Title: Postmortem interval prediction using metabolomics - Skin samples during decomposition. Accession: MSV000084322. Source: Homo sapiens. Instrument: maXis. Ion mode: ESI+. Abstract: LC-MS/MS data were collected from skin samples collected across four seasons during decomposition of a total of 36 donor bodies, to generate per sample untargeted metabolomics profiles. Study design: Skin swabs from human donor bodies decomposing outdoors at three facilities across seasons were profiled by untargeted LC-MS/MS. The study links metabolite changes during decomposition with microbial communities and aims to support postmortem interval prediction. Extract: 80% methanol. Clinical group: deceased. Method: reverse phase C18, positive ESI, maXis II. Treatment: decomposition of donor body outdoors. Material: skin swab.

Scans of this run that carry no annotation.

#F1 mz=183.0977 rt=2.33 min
m/z=183.0989; rel=100 | m/z=159.9756; rel=39 | m/z=165.0936; rel=28 | m/z=141.9596; rel=23
m/z=159.9570; rel=22 | m/z=155.0684; rel=18 | m/z=158.9189; rel=16 | m/z=167.1122; rel=15
m/z=137.0949; rel=15 | m/z=165.0679; rel=15

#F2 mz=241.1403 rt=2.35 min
m/z=241.1391; rel=100 | m/z=164.0787; rel=17 | m/z=225.1575; rel=15 | m/z=195.0698; rel=12
m/z=163.0724; rel=12 | m/z=177.1050; rel=11 | m/z=113.0497; rel=10 | m/z=151.1464; rel=10
m/z=181.0406; rel=10 | m/z=183.1002; rel=10

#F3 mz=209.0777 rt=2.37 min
m/z=209.0772; rel=100 | m/z=149.0626; rel=13 | m/z=191.1064; rel=6 | m/z=146.0390; rel=5
m/z=105.0373; rel=4 | m/z=179.0710; rel=4 | m/z=121.1024; rel=4 | m/z=131.0478; rel=3
m/z=181.0761; rel=3 | m/z=110.1026; rel=3

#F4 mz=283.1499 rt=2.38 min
m/z=283.1499; rel=100 | m/z=129.0965; rel=24 | m/z=265.1446; rel=21 | m/z=281.1370; rel=20
m/z=149.1357; rel=17 | m/z=95.0898; rel=13 | m/z=259.0080; rel=13 | m/z=265.2489; rel=12
m/z=266.1465; rel=12 | m/z=83.0873; rel=12

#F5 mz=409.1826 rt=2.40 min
m/z=409.1779; rel=100 | m/z=407.1991; rel=29 | m/z=218.0774; rel=10 | m/z=209.0788; rel=10
m/z=261.0387; rel=10 | m/z=223.0969; rel=8 | m/z=263.0077; rel=8 | m/z=141.0923; rel=8
m/z=407.0623; rel=7 | m/z=183.1015; rel=7

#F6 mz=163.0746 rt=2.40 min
m/z=163.0715; rel=100 | m/z=105.0363; rel=40 | m/z=122.0987; rel=14 | m/z=139.9902; rel=10
m/z=123.0431; rel=8

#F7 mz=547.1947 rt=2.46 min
m/z=337.1041; rel=100 | m/z=338.1047; rel=15 | m/z=233.0784; rel=11 | m/z=234.0826; rel=3
m/z=339.1190; rel=2

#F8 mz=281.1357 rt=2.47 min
m/z=281.1355; rel=100 | m/z=265.1376; rel=16 | m/z=143.0033; rel=9 | m/z=113.0623; rel=9
m/z=251.1345; rel=8 | m/z=97.1046; rel=7 | m/z=265.1088; rel=7 | m/z=87.0653; rel=7
m/z=209.0862; rel=7 | m/z=153.0909; rel=7

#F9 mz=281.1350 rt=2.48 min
m/z=281.1375; rel=100 | m/z=265.1425; rel=11 | m/z=251.1328; rel=7 | m/z=265.2436; rel=7
m/z=279.1183; rel=6 | m/z=121.0984; rel=6 | m/z=139.1137; rel=5 | m/z=263.0888; rel=5
m/z=111.0807; rel=4 | m/z=171.0838; rel=4

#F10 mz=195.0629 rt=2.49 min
m/z=195.0668; rel=100 | m/z=96.0513; rel=10 | m/z=167.0439; rel=9 | m/z=137.0925; rel=8
m/z=177.0927; rel=5

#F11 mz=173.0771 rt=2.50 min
m/z=173.0791; rel=100 | m/z=113.0599; rel=19 | m/z=91.0446; rel=19 | m/z=95.0827; rel=19
m/z=156.0707; rel=16 | m/z=126.1285; rel=13 | m/z=113.0465; rel=11 | m/z=150.0004; rel=11
m/z=155.0827; rel=10 | m/z=113.0832; rel=10

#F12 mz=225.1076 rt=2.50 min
m/z=225.1111; rel=100 | m/z=207.1327; rel=24 | m/z=99.0438; rel=18 | m/z=95.0512; rel=17
m/z=119.0844; rel=15 | m/z=167.1060; rel=15 | m/z=195.1308; rel=14 | m/z=179.1051; rel=13
m/z=85.0608; rel=12 | m/z=146.9604; rel=12

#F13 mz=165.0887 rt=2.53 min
m/z=165.0891; rel=100 | m/z=105.0093; rel=6 | m/z=161.9905; rel=5 | m/z=123.0815; rel=5
m/z=149.1309; rel=4 | m/z=120.0814; rel=3

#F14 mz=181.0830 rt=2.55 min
m/z=181.0830; rel=100 | m/z=123.0723; rel=11 | m/z=125.0856; rel=11 | m/z=137.0668; rel=10
m/z=163.1362; rel=10 | m/z=141.9505; rel=6 | m/z=153.0772; rel=6 | m/z=155.0749; rel=5

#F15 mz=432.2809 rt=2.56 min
m/z=432.2859; rel=100 | m/z=415.2422; rel=97 | m/z=416.2648; rel=31 | m/z=233.0734; rel=30
m/z=415.1865; rel=14 | m/z=177.1073; rel=12 | m/z=178.0996; rel=12 | m/z=267.0379; rel=12
m/z=303.0542; rel=12 | m/z=184.0749; rel=12

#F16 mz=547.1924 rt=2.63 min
m/z=337.1024; rel=100 | m/z=338.1008; rel=22 | m/z=233.0786; rel=11 | m/z=339.1174; rel=4
m/z=249.0598; rel=4 | m/z=366.1289; rel=3 | m/z=371.1594; rel=3 | m/z=387.1248; rel=3
m/z=388.1385; rel=3 | m/z=365.1261; rel=3

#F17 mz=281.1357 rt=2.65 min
m/z=281.1329; rel=100 | m/z=135.1189; rel=19 | m/z=265.1389; rel=19 | m/z=258.0633; rel=18
m/z=256.1039; rel=17 | m/z=108.0473; rel=17 | m/z=263.1113; rel=16 | m/z=109.0658; rel=14
m/z=107.0471; rel=13 | m/z=263.2383; rel=13

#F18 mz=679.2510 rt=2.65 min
m/z=365.1343; rel=100 | m/z=337.1023; rel=43 | m/z=366.1359; rel=19 | m/z=338.1058; rel=10
m/z=367.1385; rel=4 | m/z=338.0520; rel=2

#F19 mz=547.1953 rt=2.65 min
m/z=337.1043; rel=100 | m/z=233.0778; rel=16 | m/z=338.1088; rel=15 | m/z=365.1322; rel=8
m/z=234.0781; rel=3 | m/z=307.1576; rel=3 | m/z=337.0158; rel=2 | m/z=366.1380; rel=2
m/z=291.0829; rel=2 | m/z=307.1145; rel=2

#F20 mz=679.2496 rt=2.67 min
m/z=365.1374; rel=100 | m/z=337.1056; rel=52 | m/z=366.1369; rel=17 | m/z=338.1096; rel=9
m/z=365.0049; rel=2 | m/z=365.0415; rel=2

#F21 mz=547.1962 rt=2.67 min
m/z=337.1016; rel=100 | m/z=338.1094; rel=16 | m/z=233.0779; rel=10 | m/z=365.1293; rel=8
m/z=339.1088; rel=6 | m/z=337.0229; rel=5 | m/z=481.2574; rel=5 | m/z=249.1129; rel=3
m/z=234.0820; rel=3 | m/z=299.1481; rel=3

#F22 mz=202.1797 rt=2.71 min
m/z=202.1769; rel=100 | m/z=143.1073; rel=49 | m/z=126.0998; rel=8 | m/z=185.1191; rel=8
m/z=165.0840; rel=7 | m/z=169.1095; rel=7 | m/z=183.1366; rel=7 | m/z=184.1255; rel=6
m/z=137.0949; rel=6 | m/z=144.1167; rel=6

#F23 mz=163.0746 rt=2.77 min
m/z=163.0720; rel=100 | m/z=105.0382; rel=15 | m/z=105.0166; rel=4 | m/z=105.0783; rel=2

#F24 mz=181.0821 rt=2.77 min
m/z=163.0723; rel=100 | m/z=157.9795; rel=91 | m/z=139.9679; rel=88 | m/z=159.9757; rel=73
m/z=171.0369; rel=66 | m/z=154.0857; rel=63

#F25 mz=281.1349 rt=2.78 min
m/z=281.1354; rel=100 | m/z=165.0903; rel=21 | m/z=265.1482; rel=21 | m/z=181.0872; rel=19
m/z=247.2443; rel=14 | m/z=195.1721; rel=13 | m/z=123.0398; rel=12 | m/z=225.1128; rel=11
m/z=265.2484; rel=10 | m/z=85.0965; rel=9

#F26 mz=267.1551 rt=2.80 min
m/z=267.1557; rel=100 | m/z=249.1094; rel=39 | m/z=159.0776; rel=8 | m/z=250.1084; rel=8
m/z=249.1518; rel=5 | m/z=173.0922; rel=4 | m/z=189.1260; rel=4 | m/z=238.1348; rel=3
m/z=199.0839; rel=3 | m/z=265.2195; rel=3

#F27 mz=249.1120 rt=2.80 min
m/z=249.1091; rel=100 | m/z=231.0963; rel=13 | m/z=202.0902; rel=12 | m/z=171.0766; rel=12
m/z=215.0312; rel=11 | m/z=216.0742; rel=11 | m/z=187.0924; rel=10 | m/z=221.1217; rel=10
m/z=220.0337; rel=10 | m/z=222.0440; rel=9

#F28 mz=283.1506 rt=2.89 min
m/z=283.1483; rel=100 | m/z=101.0620; rel=27 | m/z=181.0545; rel=26 | m/z=115.0786; rel=23
m/z=270.0527; rel=22 | m/z=180.1473; rel=20 | m/z=181.0865; rel=19 | m/z=281.1331; rel=19
m/z=157.1229; rel=18 | m/z=223.0984; rel=18

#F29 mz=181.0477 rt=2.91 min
m/z=163.1362; rel=100 | m/z=107.0711; rel=37 | m/z=125.9632; rel=24 | m/z=125.0664; rel=23
m/z=164.1278; rel=21 | m/z=108.0720; rel=20 | m/z=179.0275; rel=19 | m/z=129.9756; rel=18
m/z=145.0650; rel=18 | m/z=163.0356; rel=15

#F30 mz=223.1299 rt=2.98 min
m/z=223.1287; rel=100 | m/z=159.9622; rel=6 | m/z=167.0726; rel=4 | m/z=164.1091; rel=4
m/z=160.0824; rel=4 | m/z=163.1121; rel=3 | m/z=95.0519; rel=3 | m/z=133.8276; rel=3
m/z=176.9821; rel=3 | m/z=117.0734; rel=3
